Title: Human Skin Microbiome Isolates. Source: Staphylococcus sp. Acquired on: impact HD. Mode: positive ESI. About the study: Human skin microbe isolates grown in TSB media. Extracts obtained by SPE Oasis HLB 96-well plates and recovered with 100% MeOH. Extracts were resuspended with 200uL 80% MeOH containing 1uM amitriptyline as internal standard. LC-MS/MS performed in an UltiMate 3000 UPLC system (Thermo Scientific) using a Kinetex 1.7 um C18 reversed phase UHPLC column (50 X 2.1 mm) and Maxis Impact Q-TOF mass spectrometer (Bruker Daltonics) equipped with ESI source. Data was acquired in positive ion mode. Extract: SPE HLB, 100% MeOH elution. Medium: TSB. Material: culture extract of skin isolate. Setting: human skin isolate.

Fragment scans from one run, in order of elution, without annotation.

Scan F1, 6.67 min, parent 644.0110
S (over 50%): 283.250; 642.424
M (15 to 50%): 255.219; 284.255; 311.283
W (up to 15%): 312.284; 640.588; 641.594; 644.012

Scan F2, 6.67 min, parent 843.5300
S (over 50%): 617.513
M (15 to 50%): 618.513; 843.526
W (up to 15%): 230.981; 248.990; 339.276; 353.258; 379.277; 380.278; 579.290; 587.284; 603.547; 605.291; 606.299; 619.518; 620.520

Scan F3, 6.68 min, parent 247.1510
S (over 50%): 124.060
M (15 to 50%): 148.062
W (up to 15%): 83.027; 98.030; 107.030; 120.054; 125.061; 154.049; 165.090

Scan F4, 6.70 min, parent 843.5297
S (over 50%): 617.512
M (15 to 50%): 618.514; 843.531
W (up to 15%): 313.263; 339.281; 353.261; 379.275; 579.280; 605.294; 619.525

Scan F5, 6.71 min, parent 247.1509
S (over 50%): 124.060
M (15 to 50%): 148.063
W (up to 15%): 83.028; 98.029; 103.025; 107.031; 120.054; 125.062; 154.050; 165.091

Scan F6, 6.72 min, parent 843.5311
S (over 50%): 617.510
M (15 to 50%): 618.514; 843.533
W (up to 15%): 313.259; 339.281; 353.254; 379.274; 579.281; 605.294; 619.523; 841.492

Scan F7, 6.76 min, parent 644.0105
S (over 50%): 283.250
M (15 to 50%): 255.217; 284.253; 312.285; 640.588
W (up to 15%): 80.915; 171.043; 256.222; 311.286; 495.298; 641.586; 642.424; 644.012

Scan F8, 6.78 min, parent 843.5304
S (over 50%): 617.510
M (15 to 50%): 618.514; 843.526
W (up to 15%): 248.988; 339.280; 353.256; 379.273; 380.278; 579.278; 605.294; 619.526

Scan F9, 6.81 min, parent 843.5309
S (over 50%): 617.511
M (15 to 50%): 379.275; 618.515
W (up to 15%): 230.976; 339.282; 353.255; 579.282; 605.298; 606.296; 619.516; 843.531

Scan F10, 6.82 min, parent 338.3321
S (over 50%): 81.037; 83.053; 95.055; 97.070; 100.045; 114.063; 121.073; 135.090; 149.108; 338.333
M (15 to 50%): 69.035; 93.038; 97.035; 107.056; 109.073; 111.052; 125.069; 321.304

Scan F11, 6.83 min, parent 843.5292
S (over 50%): 617.511
M (15 to 50%): 618.515; 843.525
W (up to 15%): 353.258; 379.274; 380.283; 579.280; 605.294; 619.518; 659.520; 840.507

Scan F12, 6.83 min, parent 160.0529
S (over 50%): 130.039
M (15 to 50%): 117.029; 132.054; 143.048; 160.052
W (up to 15%): 115.027; 142.046; 158.037

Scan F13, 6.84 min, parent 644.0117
S (over 50%): 283.251
M (15 to 50%): 255.217; 284.254; 311.283
W (up to 15%): 256.222; 311.337; 312.290; 341.296; 640.588; 641.591

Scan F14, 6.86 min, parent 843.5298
S (over 50%): 617.512
M (15 to 50%): 618.516; 843.527
W (up to 15%): 248.989; 353.261; 379.274; 380.278; 579.274; 605.297; 619.519

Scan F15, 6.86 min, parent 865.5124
S (over 50%): 865.515
M (15 to 50%): 643.527
W (up to 15%): 230.978; 339.278; 379.277; 565.313; 565.514; 566.519; 583.250; 584.248; 585.254; 603.542; 605.298; 609.265; 644.531; 685.538; 862.487; 863.488

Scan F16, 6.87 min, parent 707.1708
S (over 50%): 707.172
W (up to 15%): 149.021; 225.029; 239.076; 284.797; 284.997; 285.996; 299.048; 311.283; 355.060; 356.062; 357.060; 359.020; 360.023; 430.083; 431.082; 537.470

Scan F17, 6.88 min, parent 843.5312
S (over 50%): 617.512
M (15 to 50%): 618.519; 843.528
W (up to 15%): 230.977; 339.276; 353.260; 379.272; 380.278; 579.282; 605.299; 606.296; 619.517

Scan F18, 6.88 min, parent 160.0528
S (over 50%): 130.039; 143.048
M (15 to 50%): 115.025; 117.027; 132.054; 160.054
W (up to 15%): 105.037; 120.027; 131.044; 142.041

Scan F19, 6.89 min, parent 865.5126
S (over 50%): 865.512
M (15 to 50%): 583.255; 643.530
W (up to 15%): 270.972; 339.279; 379.274; 380.276; 565.520; 566.518; 584.242; 585.248; 603.534; 605.296; 609.266; 644.529; 861.970; 862.491; 862.980

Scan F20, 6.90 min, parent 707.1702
S (over 50%): 707.170
W (up to 15%): 223.046; 224.048; 225.028; 266.982; 284.998; 286.994; 299.049; 301.048; 302.048; 355.062; 356.063; 357.057; 358.058; 359.018; 360.019; 361.014; 431.079

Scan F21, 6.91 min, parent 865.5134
S (over 50%): 865.515
M (15 to 50%): 643.527
W (up to 15%): 270.975; 339.285; 379.272; 565.519; 566.524; 583.253; 584.259; 585.255; 605.295; 609.267; 644.525; 645.532; 861.999; 862.481; 863.191

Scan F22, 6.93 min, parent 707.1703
S (over 50%): 707.170
W (up to 15%): 223.046; 225.035; 284.993; 299.047; 300.052; 301.048; 355.066; 356.060; 357.059; 358.058; 359.019; 361.015; 371.090; 373.092; 429.089; 430.084; 431.077

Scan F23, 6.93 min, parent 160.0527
S (over 50%): 130.039
M (15 to 50%): 115.026; 117.030; 132.054; 143.048; 160.053
W (up to 15%): 116.030; 120.027; 131.044; 142.039

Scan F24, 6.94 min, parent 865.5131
S (over 50%): 865.513
M (15 to 50%): 643.527
W (up to 15%): 265.236; 285.231; 299.245; 301.104; 339.278; 379.268; 509.448; 565.512; 583.245; 584.259; 585.252; 609.270; 644.530; 861.973; 862.485; 862.985

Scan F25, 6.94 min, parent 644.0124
S (over 50%): 283.250
M (15 to 50%): 255.219; 284.252; 311.283
W (up to 15%): 171.042; 184.869; 256.893; 285.258; 312.287; 534.349; 640.590; 641.591; 642.327; 644.010

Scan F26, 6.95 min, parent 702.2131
S (over 50%): 299.050; 355.062; 359.022
M (15 to 50%): 223.047; 225.025; 284.995; 300.053; 356.064; 360.019; 371.096; 373.082; 429.081
W (up to 15%): 226.027; 285.998; 297.069; 341.006; 357.062; 361.017

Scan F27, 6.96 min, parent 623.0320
S (over 50%): 540.004; 623.031
M (15 to 50%): 393.963; 413.970; 455.983; 475.989; 477.985; 558.015
W (up to 15%): 289.930; 331.945; 333.938; 351.951; 353.947; 373.957; 395.958; 415.966; 457.978; 541.007

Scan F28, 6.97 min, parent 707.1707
S (over 50%): 707.170
W (up to 15%): 194.984; 301.046; 355.059; 356.058; 357.054; 358.059; 361.019; 447.097; 495.263; 537.486; 551.325; 646.463

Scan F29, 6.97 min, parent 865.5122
S (over 50%): 865.512
M (15 to 50%): 643.528
W (up to 15%): 163.090; 285.229; 299.246; 339.281; 379.273; 472.236; 527.303; 565.522; 566.524; 583.252; 584.254; 605.299; 605.542; 609.276; 644.529; 861.996

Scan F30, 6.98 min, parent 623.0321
S (over 50%): 540.004; 623.031
M (15 to 50%): 393.964; 455.983; 475.990; 477.985; 558.015
W (up to 15%): 289.930; 331.944; 333.940; 351.950; 353.947; 373.957; 395.958; 413.970; 415.968; 457.979; 541.005

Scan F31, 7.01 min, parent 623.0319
S (over 50%): 540.004; 623.032
M (15 to 50%): 393.963; 455.982; 475.989; 477.986; 558.015
W (up to 15%): 287.935; 289.930; 329.947; 331.944; 351.951; 395.960; 413.970; 415.966; 457.980; 478.984; 541.006

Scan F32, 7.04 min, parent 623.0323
S (over 50%): 540.004; 623.031
M (15 to 50%): 393.963; 413.971; 415.966; 455.982; 475.990; 477.984; 558.015
W (up to 15%): 269.923; 289.931; 331.945; 333.940; 351.951; 353.947; 373.955; 457.979; 541.005

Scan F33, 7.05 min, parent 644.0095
S (over 50%): 283.250
M (15 to 50%): 284.253; 311.288; 640.586
W (up to 15%): 255.216; 256.218; 284.806; 285.258; 312.289; 523.465

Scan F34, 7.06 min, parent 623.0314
S (over 50%): 540.003; 623.032
M (15 to 50%): 393.963; 455.982; 475.989; 477.985; 558.016
W (up to 15%): 289.930; 291.924; 331.945; 351.950; 353.946; 373.956; 395.961; 413.970; 415.967; 457.978; 541.005

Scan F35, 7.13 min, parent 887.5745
S (over 50%): 887.575
W (up to 15%): 194.981; 236.938; 300.253; 366.103; 609.259; 631.334; 645.344; 646.350; 659.362; 885.559

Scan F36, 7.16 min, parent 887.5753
S (over 50%): 887.576
W (up to 15%): 609.270; 645.356

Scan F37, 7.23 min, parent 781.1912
S (over 50%): 781.188
W (up to 15%): 198.954; 223.046; 282.036; 285.000; 286.992; 299.052; 300.048; 301.055; 355.058; 356.061; 357.061; 359.018; 360.015; 361.020; 373.090; 429.081; 431.080

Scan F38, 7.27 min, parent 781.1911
S (over 50%): 781.190
W (up to 15%): 167.035; 223.044; 224.048; 284.998; 286.991; 299.049; 300.052; 301.047; 355.061; 356.060; 357.060; 358.062; 359.019; 360.021; 361.016; 372.094; 373.090

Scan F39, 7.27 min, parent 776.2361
S (over 50%): 299.050; 355.060
M (15 to 50%): 223.046; 284.998; 356.061; 357.060; 359.021; 371.093; 372.094; 429.082
W (up to 15%): 167.031; 225.023; 281.037; 300.050; 341.010; 360.019; 373.084; 445.115

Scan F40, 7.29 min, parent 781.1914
S (over 50%): 781.190
W (up to 15%): 223.046; 224.048; 225.027; 284.995; 299.054; 300.055; 301.048; 355.062; 356.059; 357.060; 358.062; 359.022; 360.020; 361.017; 372.092; 373.091; 430.085

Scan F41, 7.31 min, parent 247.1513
S (over 50%): 124.060
M (15 to 50%): 148.062
W (up to 15%): 107.030; 120.052; 125.062; 154.049; 165.090; 189.092

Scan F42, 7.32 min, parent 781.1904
S (over 50%): 781.193
W (up to 15%): 107.937; 223.052; 284.990; 299.051; 300.044; 342.769; 355.058; 356.057; 357.061; 358.061; 359.020; 360.021; 361.013; 447.111; 607.390; 777.566; 779.318

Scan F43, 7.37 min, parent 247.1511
S (over 50%): 124.060
M (15 to 50%): 148.062
W (up to 15%): 83.028; 107.032; 120.053; 125.063; 154.049; 165.092

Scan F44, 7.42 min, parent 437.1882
S (over 50%): 437.188
W (up to 15%): 126.032; 209.057; 229.139; 267.095; 435.229

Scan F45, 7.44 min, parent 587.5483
S (over 50%): 587.548
W (up to 15%): 283.249; 437.189; 455.994; 558.021; 559.030; 585.331

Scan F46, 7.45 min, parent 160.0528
S (over 50%): 130.039
M (15 to 50%): 115.026; 143.048; 160.053
W (up to 15%): 116.019; 117.029; 129.028; 131.047; 132.053; 142.043; 144.053; 158.036

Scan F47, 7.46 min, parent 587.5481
S (over 50%): 587.547
W (up to 15%): 80.915; 90.947; 175.010; 437.187; 455.988; 585.482

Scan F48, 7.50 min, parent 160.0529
S (over 50%): 130.038
M (15 to 50%): 115.026; 117.029; 132.054; 143.049; 160.053
W (up to 15%): 91.024; 118.036; 131.044; 158.061

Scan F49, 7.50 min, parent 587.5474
S (over 50%): 587.548
W (up to 15%): 184.865; 211.074; 266.065; 437.190; 475.988; 558.018; 585.530

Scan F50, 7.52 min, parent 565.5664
S (over 50%): 282.266; 310.300
M (15 to 50%): 281.281; 283.268; 299.292; 309.317; 311.293; 327.328
W (up to 15%): 105.040; 233.108; 299.245; 300.298; 312.310; 327.279; 328.332; 551.505

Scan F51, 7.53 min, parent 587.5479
S (over 50%): 587.546
W (up to 15%): 80.913; 140.042; 437.186; 558.010

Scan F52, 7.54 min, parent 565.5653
S (over 50%): 282.266; 310.300
M (15 to 50%): 283.268; 299.242; 299.294; 309.314; 311.297; 327.279
W (up to 15%): 233.107; 281.281; 284.279; 300.296; 312.311; 327.331; 397.175; 563.280; 563.376

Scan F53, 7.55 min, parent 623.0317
S (over 50%): 540.004; 623.032
M (15 to 50%): 393.963; 415.966; 455.983; 475.990; 477.986; 558.016
W (up to 15%): 125.965; 269.923; 287.935; 289.931; 331.943; 351.950; 413.969; 457.979; 478.980; 541.006

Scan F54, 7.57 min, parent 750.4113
S (over 50%): 709.383; 710.385; 711.382
M (15 to 50%): 712.383
W (up to 15%): 713.385

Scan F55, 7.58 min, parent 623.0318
S (over 50%): 540.003; 623.031
M (15 to 50%): 393.964; 455.982; 475.989; 477.984; 558.014
W (up to 15%): 287.935; 289.929; 290.916; 331.943; 333.939; 351.949; 395.960; 413.969; 415.966; 457.978; 541.007

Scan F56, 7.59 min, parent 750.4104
S (over 50%): 709.382; 711.380
M (15 to 50%): 710.381; 712.386
W (up to 15%): 693.350; 695.351; 713.388

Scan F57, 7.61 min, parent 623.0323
S (over 50%): 540.004; 623.031
M (15 to 50%): 393.962; 455.982; 475.990; 477.985; 558.014
W (up to 15%): 287.936; 289.931; 331.944; 333.938; 351.950; 353.947; 413.971; 415.967; 457.979; 478.981; 541.005

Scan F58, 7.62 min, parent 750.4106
S (over 50%): 709.383; 711.382
M (15 to 50%): 710.387; 712.386
W (up to 15%): 713.388

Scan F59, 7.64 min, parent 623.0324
S (over 50%): 540.004; 623.031
M (15 to 50%): 393.963; 415.964; 455.982; 475.989; 477.984; 558.015
W (up to 15%): 125.965; 287.933; 289.930; 331.943; 333.939; 351.952; 353.948; 413.969; 457.979; 541.005

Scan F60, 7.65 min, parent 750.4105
S (over 50%): 709.383
M (15 to 50%): 710.385; 711.381; 712.384
W (up to 15%): 713.395
